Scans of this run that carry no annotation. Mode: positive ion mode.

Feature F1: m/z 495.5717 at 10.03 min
87.0432 11
98.9849 5
123.1154 5
175.1509 6
203.1206 3
217.1023 5
225.0713 3
242.2846 3
245.1192 4
252.2395 5
256.8202 4
261.1577 5
283.1691 5
303.1497 4
317.1763 4
325.1232 4
330.9178 6
337.2236 5
354.8189 3
358.2674 5
436.2807 4
453.3451 3
457.3340 3
460.8152 6
491.6589 5
492.5403 5
493.1689 4
493.2202 7
495.5723 100

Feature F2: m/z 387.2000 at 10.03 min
80.9486 7
97.0269 6
97.0994 4
133.0851 6
183.1044 5
190.9055 4
193.2334 5
251.2021 6
262.8933 3
268.9784 6
340.3633 4
341.1962 9
341.2468 7
385.2587 31
387.2005 100

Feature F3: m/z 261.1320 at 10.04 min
90.9757 6
132.0607 8
164.0740 5
175.0614 6
210.8857 7
220.1704 6
261.1314 100

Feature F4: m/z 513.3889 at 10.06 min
82.9428 13
87.0402 10
99.1182 10
123.0392 9
133.0883 11
175.0679 17
203.8207 15
249.1811 9
255.1636 8
260.3228 15
283.1819 24
284.1722 11
319.7997 9
339.2918 9
346.9949 12
347.1823 7
359.3492 6
422.9359 7
446.0286 9
450.1485 12
467.3627 7
469.3055 11
473.0311 11
510.1989 9
510.3261 9
510.4019 24
510.5558 6
510.5858 6
511.2419 6
511.3659 13
513.3904 100

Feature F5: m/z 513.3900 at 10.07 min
100.0737 10
147.0372 7
161.0506 14
162.0555 7
175.0716 8
176.0635 7
256.2551 5
283.1899 11
312.2048 6
315.2755 8
347.0842 4
349.1746 8
354.3518 7
369.2244 7
377.9856 8
397.3127 14
455.0036 9
489.9800 7
491.2844 5
510.3967 4
511.3542 6
511.4005 15
511.5249 5
513.3892 100

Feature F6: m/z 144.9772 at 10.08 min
117.9821 2
121.9655 100
122.9722 3
123.9631 3
131.9637 16

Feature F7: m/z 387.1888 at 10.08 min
133.0834 24
341.1974 46
342.1920 22
351.2224 27
371.2235 16
385.0961 32
385.2085 41
385.2518 100

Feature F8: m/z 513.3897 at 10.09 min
147.0424 5
160.9525 3
161.0550 29
162.0571 4
175.0708 7
176.9604 2
184.2121 4
195.1230 4
269.8199 3
273.1988 2
275.1740 5
283.1776 4
283.2661 7
301.2852 3
303.1321 4
308.8396 3
319.1398 3
383.2803 2
390.1616 2
390.1941 3
397.3092 4
398.3232 4
464.5132 2
470.3126 3
489.8073 2
506.3202 5
510.3911 7
510.5100 2
510.5937 2
511.2628 3
511.3233 2
511.3695 3
511.4095 6
513.3886 100

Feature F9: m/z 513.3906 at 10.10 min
89.0597 9
99.0789 3
157.1220 6
161.0532 18
262.7918 2
284.1806 2
284.2910 3
324.1486 2
353.1525 2
365.2501 2
407.9404 4
427.2670 2
429.2584 2
469.3214 5
472.8133 2
489.8000 5
510.4030 5
510.6031 3
511.2647 3
511.3674 5
511.4113 2
511.4943 2
513.3875 100

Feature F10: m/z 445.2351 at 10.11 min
89.0601 26
106.9660 18
125.0615 35
188.1513 27
191.1003 22
341.1895 43
342.1845 23
353.2654 26
371.2281 36
399.2366 44
402.1298 25
430.0712 25
441.4007 14
443.2966 100
443.3342 39

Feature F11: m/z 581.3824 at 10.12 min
87.0445 9
147.0387 14
161.1271 7
200.1225 18
218.9193 6
252.1152 6
254.0130 8
266.2622 9
275.2208 13
298.2706 13
305.8380 14
316.2687 9
323.2015 11
335.0415 8
413.3243 7
460.3487 9
513.3890 100
514.3395 11
514.3760 13
519.2565 6
520.4620 7
537.4771 6
539.3982 9
559.3702 8
564.5410 6
578.5193 6
579.3953 10

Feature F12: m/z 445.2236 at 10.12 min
159.1068 32
343.2674 29
399.2325 24
419.9729 23
442.2320 37
443.1883 24
443.2316 17
443.3051 91
443.3289 100

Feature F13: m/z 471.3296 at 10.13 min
162.9963 6
239.0973 10
272.7181 12
316.3754 6
429.2464 7
429.9419 5
430.9972 6
451.3338 5
453.3113 6
468.3481 4
468.4594 5
468.5400 7
469.1906 4
469.3296 14
469.5427 8
471.3302 100

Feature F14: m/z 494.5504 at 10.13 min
87.0432 100
90.9749 38
115.0774 45
143.1010 57
158.9659 51
239.2404 55
244.0388 91
244.7879 40
267.1212 53
288.1579 53
297.7841 51
336.7981 34
375.2516 74
404.4198 40
435.2787 38
444.8085 43
454.3351 38
454.9772 40
471.1329 64
491.9543 38
492.5099 57
492.5399 49
492.8369 47

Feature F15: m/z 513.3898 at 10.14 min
115.9660 3
137.0381 4
147.0394 27
157.1225 3
161.0417 3
161.0571 4
166.0847 4
180.1060 3
195.2099 3
211.0970 4
303.2893 5
306.2610 4
340.7693 4
397.3004 3
398.3195 3
411.2539 3
411.3194 3
465.3667 3
466.3710 3
469.3130 3
471.3303 3
489.8072 3
495.9728 2
510.1209 3
510.3782 3
510.5044 5
510.5614 2
511.2407 3
511.3349 4
511.3964 7
513.3920 100

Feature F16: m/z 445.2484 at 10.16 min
80.9471 22
162.0019 15
184.0646 22
277.0020 22
277.0754 19
341.1843 17
379.9391 16
385.2541 21
399.2297 32
434.2017 19
440.1842 17
442.0426 15
443.2957 100
443.3320 56
443.6851 25

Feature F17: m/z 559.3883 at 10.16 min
80.9477 6
87.0392 5
133.0999 3
203.1304 5
303.2372 7
315.0685 4
345.7722 7
353.2204 6
374.0841 4
385.2947 5
399.2423 5
457.2676 4
458.2700 4
459.2796 7
460.2457 7
470.3007 5
513.3720 8
515.3281 3
517.9659 5
519.0613 5
541.3947 6
541.4561 5
556.3635 9
556.4177 6
556.5402 8
557.1573 6
557.3691 18
557.5154 3
559.3824 100

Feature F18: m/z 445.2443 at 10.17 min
208.9625 8
226.1174 8
255.1443 6
263.2483 9
341.1931 5
353.2412 9
378.9274 6
399.2436 21
400.2433 5
420.1682 8
443.2412 14
443.2933 23
443.3181 21
445.2404 100

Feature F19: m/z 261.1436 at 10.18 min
179.1075 100
191.8995 60
203.0287 77
215.8894 87
241.0011 97

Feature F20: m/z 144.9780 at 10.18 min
116.9706 3
121.9654 100
131.9624 13
132.9664 2
144.9809 28

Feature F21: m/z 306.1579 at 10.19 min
114.0953 74
139.1434 60
304.1907 68
304.3044 100
306.1556 59

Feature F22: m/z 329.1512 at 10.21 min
133.0892 57
158.9613 100
239.1485 67
263.8903 57
267.1466 55
272.9788 79
283.1485 69
327.4047 62

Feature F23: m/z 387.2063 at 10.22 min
87.0427 21
181.0475 13
304.3026 9
318.9856 9
341.1746 36
345.1479 18
346.9715 11
347.2353 16
371.2130 9
372.2252 13
385.2590 100
385.2950 11

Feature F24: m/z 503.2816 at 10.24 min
162.9900 3
184.9842 4
204.9921 7
208.9983 4
228.9520 3
247.2030 5
261.1391 3
292.2777 4
311.2933 3
321.1417 3
344.0958 5
369.1835 4
399.2314 4
427.1458 4
432.9997 3
447.2762 4
457.2718 15
458.3514 3
462.9864 4
487.4456 3
496.8811 4
498.9708 3
500.5049 3
501.3344 7
501.4417 3
503.2841 100

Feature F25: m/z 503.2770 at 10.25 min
134.0194 18
135.0686 18
189.1631 20
247.2539 18
337.1702 16
353.2401 20
386.9949 14
457.2766 100
464.9813 10
485.3664 28
500.3364 23
501.2511 12
501.3391 20

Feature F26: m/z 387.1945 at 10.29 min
80.9483 6
89.0590 9
119.0347 7
190.9557 8
283.1520 11
336.9673 7
340.3537 6
341.1916 16
384.2807 6
385.2612 18
387.1993 100

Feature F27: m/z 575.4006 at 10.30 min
80.9514 8
90.9784 12
121.0845 7
162.0159 14
164.8939 10
195.0395 34
196.0407 13
205.1062 8
208.9506 9
209.0749 13
238.8969 6
238.9542 8
261.1599 8
283.1996 7
288.2242 15
331.1680 12
355.2737 5
413.1918 8
426.3348 9
458.9518 8
468.0276 11
469.3198 8
489.2716 7
527.9338 6
528.0258 6
532.0277 10
536.8850 8
536.9766 10
545.3186 9
547.2021 8
550.3408 9
569.9639 8
572.7255 8
573.3701 65
573.4962 10
575.4046 100

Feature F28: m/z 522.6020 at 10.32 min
87.0463 7
90.9761 6
156.1332 6
175.0916 8
261.1081 5
270.3167 10
330.8606 8
354.3668 7
354.9869 7
370.9299 7
408.3482 10
421.0135 9
435.0297 9
445.2692 5
451.4783 5
455.0014 7
479.3294 22
480.3239 9
495.9958 8
519.3907 6
520.2575 6
520.5436 11
522.6063 100

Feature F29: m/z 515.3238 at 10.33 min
139.9845 35
158.9655 58
190.0898 56
217.0779 56
283.1581 44
285.1822 31
337.1334 56
345.0476 62
348.9854 44
367.1332 52
382.9766 58
404.9675 33
412.2817 40
427.2657 100
429.1866 44
457.2805 58
469.3118 60
469.3571 56
471.0331 54
479.3224 37
495.3875 48
495.4471 31
512.4901 65
512.5221 52
512.7133 38
513.3231 33
513.4061 48
513.8123 81

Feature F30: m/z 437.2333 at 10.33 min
87.0425 13
98.9845 100
99.9868 4
177.1667 5
242.2752 7
267.1673 9
274.1057 6
350.0260 5
369.2642 4
379.1967 5
379.2793 5
435.1691 6
435.2328 5
435.2702 4

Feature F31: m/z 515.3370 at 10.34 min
87.0428 76
87.0907 70
232.0604 43
242.9142 65
251.0071 78
290.8320 43
294.9770 49
310.9525 68
341.2834 100
391.1338 59
458.3393 92
509.6718 62
511.3786 73
512.3070 87
513.3375 62

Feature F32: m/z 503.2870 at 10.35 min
87.0432 6
124.0826 7
152.0438 5
177.1153 3
179.1340 5
265.1559 4
339.1212 5
399.2321 6
402.2427 4
418.9919 3
437.1917 5
455.9312 3
457.2401 4
457.2705 20
457.3741 4
458.2784 5
500.4849 3
501.3325 6
501.3853 4
503.2855 100

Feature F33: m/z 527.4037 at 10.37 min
82.9413 3
133.0873 3
161.0077 2
161.0341 3
161.0561 14
161.1406 5
175.0744 10
189.0817 4
247.1268 3
268.2764 3
308.9774 3
314.2118 3
323.2284 4
327.1945 3
333.0068 4
359.0233 4
397.3075 7
400.9658 4
413.2045 3
456.2252 2
464.2971 3
466.2495 3
469.2394 3
502.1987 2
515.4946 5
524.4504 3
524.6053 16
525.2842 12
527.4029 100

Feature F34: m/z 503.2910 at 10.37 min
92.0724 33
147.1196 40
151.0758 51
255.2401 48
368.1877 28
373.1378 34
400.1598 45
411.2722 39
457.2700 100
461.9963 34
479.8156 55
500.4010 33
501.3129 70
501.3611 85

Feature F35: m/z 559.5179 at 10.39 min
87.0450 9
107.0728 3
133.0813 2
145.0840 4
183.0576 3
195.1045 2
226.9535 2
258.9593 3
261.1766 2
311.2911 2
328.2784 2
361.2879 2
372.2119 3
392.9379 2
392.9720 2
429.4792 3
437.0446 4
457.2790 4
493.2350 2
502.3527 2
513.3870 2
515.3222 9
519.2520 2
520.8760 2
542.3872 2
543.5563 3
545.3588 2
556.3522 2
556.3907 2
556.4355 2
556.8858 3
557.2736 4
557.3817 6
557.4447 2
557.5276 3
559.5204 100

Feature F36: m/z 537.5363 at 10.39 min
80.0596 3
98.9799 5
115.0743 6
117.0877 4
174.2227 4
197.1089 6
208.8833 5
209.8131 6
254.2475 4
256.2623 9
262.2520 6
281.2969 9
282.1848 7
282.2813 100
283.2814 26
299.3032 22
300.0355 6
300.3106 22
310.3098 6
318.7874 4
330.8312 4
332.2022 5
336.7967 4
407.7431 4
408.7851 4
444.8079 4
465.7954 5
479.3212 5
479.4508 4
489.8286 9
499.2771 5
519.5286 9
534.5306 4
535.2217 4
535.5677 5
537.5414 53

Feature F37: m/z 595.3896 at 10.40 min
85.0992 8
87.0440 7
161.0531 41
175.0731 6
184.8904 9
203.1197 8
258.9481 7
265.2513 7
283.1790 7
289.9121 6
310.3110 7
325.9612 9
328.3448 7
352.1140 5
355.0961 6
358.7279 10
427.1978 6
508.8988 7
517.2224 8
527.2752 9
527.4019 100
527.4787 5
528.4023 47
529.4193 7
554.3317 9
555.4263 6
591.5706 6
592.8646 8
592.9019 8
592.9948 8
593.5922 7
595.3931 22

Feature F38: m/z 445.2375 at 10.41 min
186.2045 10
242.8550 8
243.1214 9
247.0270 8
259.1750 7
311.1726 7
353.1766 7
365.3456 7
398.1269 7
399.2323 28
399.3018 9
400.2474 6
400.2899 6
442.2837 8
443.1378 7
443.2974 24
443.3320 17
445.2417 100

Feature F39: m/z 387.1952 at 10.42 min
89.0490 8
192.2380 5
243.1187 6
283.1546 4
311.0274 9
339.3463 6
341.1928 6
345.1779 10
367.0237 6
371.2254 4
385.2155 5
385.2547 58
387.1998 100

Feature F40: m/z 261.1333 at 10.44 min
90.9792 100
161.1302 30
220.1365 37
221.1729 36
221.8797 26
245.1485 26
256.8969 36
259.1187 50

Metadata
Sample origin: Homo sapiens
Instrument: maXis impact HD
Extract: 90% ethanol-water
Method: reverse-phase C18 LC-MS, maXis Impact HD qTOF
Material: stool (fecal swab)
Study: American Gut Phase 1 - Metabolomics
Keywords: human, stool, fecal, metabolome
